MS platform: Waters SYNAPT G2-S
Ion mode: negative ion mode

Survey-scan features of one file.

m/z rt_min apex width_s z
996.818 13.71 3.9e3 4 -
1064.803 13.71 2.3e3 7 -
1132.789 13.71 1.8e3 4 -
932.807 13.71 1.1e3 6 -
718.853 13.71 1.0e3 7 -
510.880 13.71 9.3e2 7 -
796.833 13.71 8.2e2 5 -
578.868 13.71 7.8e2 7 -
546.834 13.71 7.6e2 10 -
592.874 13.71 7.5e2 9 -
442.893 13.71 7.4e2 10 -
374.906 13.71 6.7e2 14 -
870.812 13.71 6.6e2 6 -
1001.796 13.71 6.2e2 5 -
646.855 13.71 6.1e2 6 -
728.847 13.71 6.0e2 7 -
562.897 13.71 6.0e2 11 -
864.820 13.71 5.9e2 7 1
524.885 13.71 5.6e2 12 -
714.838 13.71 5.6e2 8 -
886.770 13.71 5.5e2 9 -
326.903 13.71 5.5e2 9 -
456.900 13.71 5.4e2 18 -
1000.795 13.71 5.1e2 4 -
1022.743 13.71 4.9e2 5 -
190.929 13.71 4.5e2 17 -
750.801 13.71 3.8e2 13 -
936.775 13.71 3.8e2 5 -
808.830 13.73 3.9e3 5 -
672.856 13.73 3.4e3 6 1
740.844 13.73 3.4e3 5 1
468.896 13.73 3.1e3 6 -
1012.790 13.73 3.0e3 5 -
944.804 13.73 2.8e3 5 -
970.810 13.73 2.2e3 4 -
514.892 13.73 2.2e3 12 -
1080.780 13.73 2.1e3 5 -
446.905 13.73 2.0e3 19 -
902.825 13.73 1.9e3 5 -
582.879 13.73 1.8e3 15 -
868.831 13.73 1.6e3 5 -
834.836 13.73 1.6e3 5 -
978.798 13.73 1.4e3 5 -
650.867 13.73 1.3e3 8 -
960.777 13.73 1.1e3 6 -
786.839 13.73 9.7e2 6 -
756.817 13.73 9.5e2 5 -
1020.774 13.73 9.3e2 5 -
426.922 13.73 8.0e2 9 -
892.793 13.73 7.8e2 5 -
878.809 13.73 7.1e2 5 -
854.826 13.73 6.4e2 6 -
630.885 13.73 5.6e2 6 -
954.752 13.73 5.5e2 8 -
1009.780 13.73 5.2e2 6 -
494.909 13.73 5.2e2 7 -
666.841 13.73 5.0e2 9 -
744.817 13.73 4.4e2 8 -
750.789 13.73 4.4e2 12 -
606.870 13.73 4.4e2 9 -
810.833 13.73 4.3e2 9 -
802.814 13.73 4.3e2 6 -
954.775 13.73 3.6e2 7 -
400.909 13.75 2.1e3 6 -
332.921 13.75 1.5e3 7 -
620.842 13.75 1.1e3 5 -
824.804 13.75 1.1e3 5 -
688.832 13.75 7.4e2 6 -
552.857 13.75 7.2e2 4 -
734.825 13.75 7.2e2 6 -
880.791 13.75 5.6e2 6 1
948.778 13.75 4.9e2 6 1
662.829 13.75 3.8e2 8 -
676.836 13.75 3.6e2 9 -
378.917 13.77 3.4e3 21 1
598.851 13.77 8.4e2 6 -
394.889 13.77 6.5e2 13 -
602.831 13.77 4.6e2 17 -
812.809 13.77 4.3e2 7 -
310.930 13.79 2.7e3 21 1
654.842 13.79 4.5e2 17 -
530.865 13.79 4.1e2 10 -
534.842 13.81 3.8e2 22 -
518.868 13.82 8.8e2 15 -
434.915 13.82 3.8e2 11 -
450.882 13.84 1.0e3 13 -
586.857 13.84 7.9e2 7 -
360.912 13.84 4.7e2 13 -
243.948 13.86 3.6e2 8 -
224.938 13.87 9.4e2 12 -
164.928 13.87 6.8e2 26 -
268.868 13.89 6.6e2 12 -
218.982 13.89 4.1e2 10 -
178.933 13.89 3.9e2 10 -
536.840 13.89 3.8e2 12 -
292.926 13.91 6.3e2 11 -
382.894 13.91 6.1e2 13 -
339.866 13.91 5.9e2 9 -
400.867 13.91 5.1e2 15 -
208.961 13.94 3.9e2 8 -
330.898 13.95 6.6e2 8 -
398.885 13.95 5.1e2 10 -
468.854 13.95 4.1e2 11 -
580.837 13.95 3.7e2 8 -
332.880 13.97 9.9e2 10 -
396.890 13.97 9.6e2 24 -
334.875 13.97 4.5e2 15 -
200.881 13.97 4.5e2 11 -
286.874 13.97 4.2e2 10 -
484.817 13.97 3.8e2 18 -
260.916 13.99 8.2e2 14 -
526.847 13.99 8.1e2 7 -
152.917 13.99 6.0e2 10 -
464.833 13.99 4.7e2 6 -
328.903 14.01 1.4e3 18 -
458.860 14.01 1.2e3 9 -
454.840 14.01 7.7e2 4 -
460.856 14.01 6.1e2 11 -
510.804 14.01 6.0e2 7 -
280.857 14.01 6.0e2 5 -
294.886 14.01 5.3e2 11 -
239.903 14.01 5.3e2 37 -
262.912 14.01 4.9e2 4 -
226.966 14.01 4.7e2 11 -
176.961 14.01 4.0e2 11 -
546.817 14.01 4.0e2 5 -
656.803 14.01 3.7e2 7 -
340.858 14.02 3.9e3 4 -
344.835 14.02 3.6e3 4 -
192.929 14.02 3.2e3 5 -
324.882 14.02 3.0e3 4 -
342.854 14.02 2.8e3 3 -
288.936 14.02 2.7e3 6 -
346.832 14.02 2.6e3 4 -
250.864 14.02 2.4e3 4 -
232.891 14.02 2.3e3 5 -
538.803 14.02 2.0e3 4 -
326.863 14.02 1.9e3 6 -
319.889 14.02 1.9e3 4 -
252.861 14.02 1.8e3 5 -
470.816 14.02 1.8e3 4 -
276.881 14.02 1.7e3 5 -
520.830 14.02 1.7e3 6 -
158.979 14.02 1.6e3 6 -
278.897 14.02 1.6e3 4 -
390.873 14.02 1.6e3 6 -
268.874 14.02 1.6e3 4 -
206.874 14.02 1.5e3 4 -
452.844 14.02 1.4e3 4 -
189.931 14.02 1.3e3 4 -
146.924 14.02 1.2e3 6 -
102.934 14.02 1.1e3 5 -
588.818 14.02 1.1e3 6 -
194.924 14.02 1.0e3 6 -
337.860 14.02 9.9e2 4 -
348.827 14.02 9.3e2 4 -
392.869 14.02 8.5e2 5 -
145.942 14.02 8.5e2 4 -
278.876 14.02 8.2e2 4 -
234.887 14.02 8.2e2 5 -
606.791 14.02 7.8e2 9 -
275.899 14.02 7.8e2 4 -
254.857 14.02 7.7e2 4 -
326.879 14.02 7.3e2 5 -
608.784 14.02 7.0e2 4 -
542.781 14.02 7.0e2 5 -
544.777 14.02 6.7e2 3 -
196.906 14.02 6.5e2 12 -
476.834 14.02 6.4e2 6 -
394.850 14.02 6.1e2 9 -
174.864 14.02 5.8e2 4 -
210.851 14.02 5.7e2 4 -
544.822 14.02 5.7e2 5 -
442.818 14.02 5.3e2 5 -
148.919 14.02 5.3e2 10 -
341.840 14.02 4.3e2 4 -
148.939 14.02 4.3e2 5 -
310.885 14.02 4.2e2 5 -
101.952 14.02 4.1e2 4 -
180.912 14.02 3.8e2 6 -
612.734 14.02 3.7e2 4 -
578.798 14.02 3.7e2 9 -
320.886 14.04 2.9e3 5 -
190.929 14.04 2.0e3 5 -
146.939 14.04 1.7e3 7 -
342.836 14.04 1.5e3 4 -
338.859 14.04 9.6e2 5 -
328.859 14.04 7.7e2 7 -
308.906 14.04 7.0e2 6 -
462.838 14.04 6.8e2 16 -
114.989 14.04 6.5e2 7 -
310.863 14.04 6.4e2 8 -
312.857 14.04 6.2e2 6 -
524.811 14.04 6.0e2 8 -
160.977 14.04 5.1e2 14 -
536.803 14.04 5.0e2 4 -
422.845 14.04 4.1e2 6 -
410.819 14.04 4.0e2 7 -
530.822 14.04 3.7e2 9 -
638.828 14.04 3.6e2 11 -
159.979 14.04 3.6e2 4 -
146.961 14.06 3.1e3 20 -
434.870 14.06 1.7e3 8 -
102.949 14.06 9.3e2 5 -
502.858 14.06 8.8e2 7 -
276.897 14.06 8.4e2 4 -
278.914 14.06 7.2e2 8 -
456.861 14.06 6.0e2 6 -
454.820 14.06 4.7e2 5 -
118.967 14.06 4.7e2 10 -
546.791 14.06 4.6e2 9 -
518.830 14.06 4.2e2 7 -
456.821 14.06 4.1e2 4 -
440.888 14.07 2.3e3 7 -
372.900 14.07 1.8e3 6 -
324.863 14.07 1.6e3 7 -
392.849 14.07 1.4e3 9 -
570.845 14.07 1.3e3 5 -
508.876 14.07 1.1e3 11 -
308.890 14.07 1.0e3 8 -
102.972 14.07 7.6e2 15 -
354.896 14.07 6.3e2 8 -
388.873 14.07 5.5e2 5 -
178.949 14.07 5.1e2 21 -
86.977 14.07 4.9e2 10 -
506.834 14.07 4.7e2 7 -
218.982 14.07 4.5e2 7 -
586.816 14.07 4.2e2 8 -
444.864 14.09 1.2e3 10 -
376.877 14.09 8.6e2 12 -
287.889 14.09 7.0e2 13 -
576.862 14.09 6.2e2 11 -
596.809 14.09 5.3e2 9 -
224.939 14.12 1.2e3 15 -
514.892 14.12 9.1e2 15 -
512.852 14.12 8.7e2 13 -
268.868 14.12 5.1e2 8 -
518.867 14.14 6.9e2 16 -
378.917 14.15 2.6e3 16 -
382.894 14.15 5.5e2 16 -
644.847 14.15 3.9e2 8 -
450.881 14.17 1.0e3 15 -
134.865 14.17 5.5e2 17 -
132.868 14.17 5.3e2 12 -
580.838 14.17 5.2e2 13 -
360.912 14.17 5.1e2 19 -
195.913 14.17 3.8e2 22 -
446.904 14.19 1.1e3 15 -
292.925 14.19 9.1e2 12 -
184.876 14.19 4.5e2 14 -
178.933 14.19 4.4e2 15 -
314.908 14.19 3.9e2 10 -
586.856 14.21 5.7e2 13 -
582.879 14.22 5.1e2 16 -
289.885 14.24 7.6e2 33 -
316.947 14.26 2.0e3 17 -
384.934 14.26 1.1e3 16 -
452.921 14.26 9.7e2 13 -
520.909 14.26 7.6e2 12 -
588.896 14.26 4.5e2 10 -
596.812 14.32 5.0e2 33 -
560.761 14.42 5.3e2 29 -
680.766 14.42 4.1e2 23 -
540.718 14.42 4.0e2 12 -
412.799 14.46 7.8e2 36 1
430.804 14.46 6.7e2 33 -
308.863 14.49 5.6e2 14 -
296.845 14.50 6.2e2 28 -
196.903 14.50 4.9e2 20 -
634.766 14.50 4.7e2 11 -
538.777 14.50 3.9e2 16 -
388.873 14.50 3.8e2 23 -
336.859 14.52 4.7e2 9 -
294.830 14.54 1.6e3 28 1
250.840 14.54 6.4e2 22 -
409.823 14.54 5.0e2 21 -
332.878 14.54 4.3e2 24 -
206.852 14.54 4.2e2 13 -
362.817 14.55 5.4e2 13 -
540.820 14.55 3.6e2 27 -
598.750 14.59 6.9e2 27 -
476.775 14.59 6.5e2 20 -
508.746 14.59 5.2e2 24 -
644.718 14.59 4.1e2 19 -
218.869 14.59 3.7e2 18 -
328.903 14.64 5.0e2 10 -
426.862 14.64 4.1e2 19 -
338.839 14.69 5.1e2 28 -
341.836 14.70 4.4e2 32 -
602.832 14.74 4.5e2 10 -
644.721 14.74 4.5e2 21 -
424.821 14.74 3.6e2 18 -
